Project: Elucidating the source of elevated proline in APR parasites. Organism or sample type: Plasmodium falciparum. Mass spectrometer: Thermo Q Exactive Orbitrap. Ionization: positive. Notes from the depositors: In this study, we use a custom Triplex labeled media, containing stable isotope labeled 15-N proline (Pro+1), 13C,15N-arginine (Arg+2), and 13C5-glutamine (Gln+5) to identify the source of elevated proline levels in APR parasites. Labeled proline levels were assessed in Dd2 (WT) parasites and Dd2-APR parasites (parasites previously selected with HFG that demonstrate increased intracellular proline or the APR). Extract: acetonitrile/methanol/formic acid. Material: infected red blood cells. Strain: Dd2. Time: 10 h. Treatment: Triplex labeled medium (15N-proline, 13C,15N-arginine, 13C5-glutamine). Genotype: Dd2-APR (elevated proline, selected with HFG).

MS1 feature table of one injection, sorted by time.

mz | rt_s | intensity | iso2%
530.289 | 354 | 6.1e5 | -
214.122 | 354 | 1.9e5 | -
299.306 | 355 | 2.3e5 | -
371.364 | 355 | 1.9e5 | -
277.090 | 355 | 9.7e5 | -
214.056 | 355 | 1.7e5 | -
365.106 | 355 | 1.4e6 | -
195.994 | 355 | 2.1e5 | -
432.281 | 356 | 5.2e5 | -
223.989 | 356 | 5.0e5 | -
455.189 | 356 | 4.4e5 | -
213.960 | 356 | 2.4e5 | -
200.973 | 356 | 2.2e5 | -
205.928 | 356 | 2.0e5 | -
231.971 | 356 | 2.0e5 | -
258.109 | 356 | 1.9e5 | -
185.965 | 356 | 1.8e5 | -
203.931 | 356 | 1.8e5 | -
319.223 | 356 | 2.1e5 | -
214.124 | 356 | 1.9e5 | -
126.066 | 357 | 3.9e5 | -
280.091 | 357 | 3.8e5 | -
353.353 | 357 | 1.5e6 | 3
185.129 | 357 | 2.1e5 | -
214.057 | 357 | 1.8e5 | -
130.199 | 358 | 2.0e5 | -
172.957 | 358 | 8.2e5 | -
142.123 | 358 | 4.2e5 | -
131.930 | 358 | 2.5e5 | -
130.176 | 358 | 1.8e5 | -
174.954 | 358 | 2.5e5 | -
89.507 | 358 | 2.1e5 | -
271.275 | 358 | 2.5e5 | -
174.111 | 358 | 1.9e5 | -
152.071 | 359 | 3.8e5 | -
101.079 | 359 | 7.5e5 | -
97.969 | 359 | 2.8e5 | -
287.889 | 359 | 2.5e5 | -
328.916 | 359 | 2.3e5 | -
173.108 | 360 | 1.5e6 | -
263.074 | 360 | 3.1e5 | -
251.070 | 360 | 2.5e5 | -
325.322 | 361 | 2.2e5 | -
127.073 | 362 | 1.0e6 | -
110.020 | 362 | 8.1e5 | -
124.076 | 362 | 1.9e5 | -
189.124 | 363 | 9.6e5 | -
126.022 | 363 | 3.1e5 | -
369.385 | 364 | 8.3e5 | -
80.948 | 365 | 2.4e5 | -
114.066 | 366 | 2.7e5 | -
266.173 | 366 | 2.1e5 | -
466.330 | 367 | 1.1e6 | 5
203.053 | 368 | 9.4e5 | -
464.315 | 368 | 3.7e5 | -
528.310 | 368 | 2.0e5 | -
502.294 | 369 | 4.7e5 | -
110.020 | 370 | 4.4e5 | -
293.085 | 371 | 1.2e6 | -
438.299 | 371 | 7.1e5 | -
476.308 | 371 | 4.7e5 | -
250.178 | 371 | 4.4e5 | -
385.379 | 371 | 3.2e5 | -
304.155 | 372 | 3.5e5 | -
256.091 | 373 | 2.4e5 | -
98.512 | 374 | 1.3e6 | -
111.020 | 374 | 2.4e5 | -
89.507 | 374 | 2.2e5 | -
504.307 | 374 | 1.9e5 | -
482.325 | 374 | 1.2e6 | -
480.309 | 374 | 3.9e5 | -
172.957 | 374 | 1.4e6 | -
159.969 | 374 | 1.1e6 | -
113.964 | 374 | 1.0e6 | -
154.991 | 374 | 9.8e5 | -
139.988 | 374 | 9.3e5 | -
121.966 | 374 | 6.1e5 | -
103.956 | 374 | 5.0e5 | -
174.954 | 374 | 4.9e5 | -
131.930 | 374 | 4.3e5 | -
141.984 | 374 | 3.5e5 | -
97.969 | 374 | 3.5e5 | -
328.916 | 374 | 3.2e5 | -
287.889 | 374 | 3.2e5 | -
165.114 | 374 | 3.1e5 | -
180.990 | 374 | 3.1e5 | -
105.954 | 374 | 2.5e5 | -
181.989 | 374 | 2.5e5 | -
305.900 | 374 | 2.4e5 | -
203.931 | 374 | 2.4e5 | -
186.981 | 374 | 2.2e5 | -
138.092 | 376 | 1.9e5 | -
285.070 | 377 | 2.5e5 | -
277.176 | 377 | 7.9e5 | -
526.315 | 377 | 2.8e5 | -
134.045 | 377 | 2.7e5 | -
138.996 | 377 | 1.1e6 | -
159.969 | 377 | 8.5e5 | -
113.964 | 377 | 6.2e5 | -
154.991 | 377 | 5.6e5 | -
287.889 | 377 | 2.8e5 | -
328.916 | 377 | 2.3e5 | -
141.984 | 377 | 2.3e5 | -
305.900 | 377 | 2.2e5 | -
97.969 | 377 | 2.0e5 | -
180.990 | 377 | 2.0e5 | -
174.954 | 377 | 1.8e5 | -
468.346 | 378 | 2.0e5 | -
476.276 | 378 | 2.0e5 | -
454.294 | 378 | 1.4e6 | -
110.020 | 378 | 8.7e5 | -
172.957 | 378 | 6.5e5 | -
98.512 | 378 | 5.8e5 | -
131.930 | 378 | 2.1e5 | -
183.989 | 378 | 1.8e5 | -
124.087 | 379 | 1.3e6 | -
270.106 | 379 | 2.3e5 | -
285.291 | 379 | 1.9e5 | -
466.330 | 379 | 1.8e5 | -
100.112 | 380 | 2.1e5 | -
164.930 | 381 | 2.5e5 | -
124.087 | 382 | 1.5e6 | -
103.062 | 382 | 4.6e5 | -
98.512 | 382 | 2.1e5 | -
184.145 | 382 | 1.7e5 | -
146.981 | 382 | 1.4e6 | -
110.020 | 382 | 3.4e5 | -
171.149 | 382 | 6.3e5 | -
760.586 | 382 | 4.2e5 | 16
440.314 | 382 | 1.9e5 | -
184.986 | 383 | 3.2e5 | -
74.096 | 384 | 6.5e5 | -
365.106 | 384 | 4.6e5 | -
139.988 | 384 | 4.0e5 | -
87.055 | 384 | 2.3e5 | -
101.071 | 384 | 1.5e6 | -
520.334 | 384 | 4.0e5 | -
114.066 | 384 | 1.2e6 | -
101.071 | 385 | 1.2e6 | -
136.048 | 385 | 3.8e5 | -
329.317 | 385 | 1.9e5 | -
146.981 | 385 | 1.3e6 | -
141.959 | 385 | 1.2e6 | -
159.969 | 385 | 7.6e5 | -
110.020 | 385 | 4.2e5 | -
121.966 | 385 | 3.4e5 | -
98.512 | 385 | 2.3e5 | -
154.990 | 385 | 2.0e5 | -
138.996 | 386 | 5.3e5 | -
113.964 | 386 | 3.2e5 | -
139.988 | 386 | 3.1e5 | -
244.075 | 389 | 5.9e5 | -
205.098 | 389 | 1.1e6 | -
764.560 | 389 | 2.6e5 | -
752.560 | 390 | 6.6e5 | -
772.621 | 390 | 2.5e5 | 9
276.102 | 390 | 5.6e5 | -
770.606 | 390 | 3.2e5 | -
738.544 | 390 | 2.8e5 | -
86.951 | 391 | 3.8e5 | -
796.585 | 391 | 1.9e5 | -
87.398 | 391 | 3.8e5 | -
768.590 | 392 | 8.1e5 | -
758.606 | 392 | 2.3e5 | -
87.510 | 392 | 3.0e5 | -
742.575 | 393 | 1.1e6 | -
87.399 | 393 | 9.2e5 | -
87.510 | 393 | 4.3e5 | -
740.560 | 393 | 3.1e5 | -
87.623 | 394 | 6.5e5 | -
87.175 | 394 | 4.4e5 | -
87.734 | 394 | 2.9e5 | -
87.286 | 394 | 2.0e5 | -
84.506 | 394 | 4.1e5 | -
730.575 | 395 | 1.4e6 | 11
141.959 | 395 | 2.7e5 | -
728.560 | 395 | 5.6e5 | -
427.362 | 396 | 4.8e5 | -
86.065 | 396 | 3.2e5 | -
84.283 | 396 | 3.0e5 | -
716.560 | 396 | 5.3e5 | -
770.570 | 396 | 9.3e5 | -
182.985 | 397 | 1.0e6 | -
84.731 | 397 | 6.7e5 | -
141.959 | 397 | 5.0e5 | -
159.969 | 397 | 3.1e5 | -
717.563 | 397 | 2.6e5 | -
104.107 | 397 | 2.1e5 | -
761.646 | 397 | 2.8e5 | -
760.052 | 397 | 5.1e5 | -
190.395 | 397 | 3.4e5 | -
726.544 | 397 | 2.1e5 | -
84.618 | 397 | 9.7e5 | -
84.396 | 397 | 9.2e5 | -
190.144 | 397 | 8.0e5 | -
84.283 | 397 | 6.1e5 | -
189.640 | 397 | 2.4e5 | -
424.343 | 397 | 2.1e5 | -
98.984 | 398 | 2.3e5 | -
760.033 | 398 | 5.9e5 | -
